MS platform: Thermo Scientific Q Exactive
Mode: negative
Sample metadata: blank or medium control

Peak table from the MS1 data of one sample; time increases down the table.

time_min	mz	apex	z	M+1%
2.08	440.383	1.2e5	-	-
2.08	171.981	1.1e5	-	-
2.08	401.126	1.1e5	-	-
2.08	172.983	1.1e5	-	-
2.08	397.333	9.8e5	1	26
2.08	195.030	5.3e5	1	11
2.08	221.046	4.5e5	-	-
2.08	299.095	1.9e5	-	-
2.08	172.991	1.7e5	-	-
2.08	263.056	1.6e5	-	-
2.08	460.328	1.1e5	-	-
2.10	453.395	1.9e5	1	41
2.10	165.019	1.9e5	-	-
2.11	235.061	2.1e5	-	-
2.11	209.046	1.8e5	-	-
2.11	169.014	5.2e5	-	-
2.11	341.306	1.3e5	-	-
2.11	251.056	1.1e5	-	-
2.11	323.129	1.1e5	-	-
2.12	223.061	1.5e5	-	-
2.12	125.024	1.3e5	-	-
2.13	411.348	4.7e5	1	29
2.13	207.030	2.1e5	-	-
2.13	327.291	1.3e5	-	-
2.13	207.066	4.4e5	1	12
2.13	497.168	3.8e5	1	32
2.13	313.275	3.1e5	-	-
2.13	418.281	1.5e5	-	-
2.14	121.066	3.5e5	-	-
2.14	193.014	1.9e5	-	-
2.15	195.139	3.3e5	-	-
2.15	320.190	2.1e5	-	-
2.15	241.574	1.1e5	-	-
2.15	249.078	3.1e5	-	-
2.15	183.139	2.1e5	-	-
2.15	361.151	2.0e5	-	-
2.15	152.986	1.4e5	-	-
2.15	149.061	1.3e5	-	-
2.15	442.326	1.2e5	-	-
2.15	127.113	1.0e5	-	-
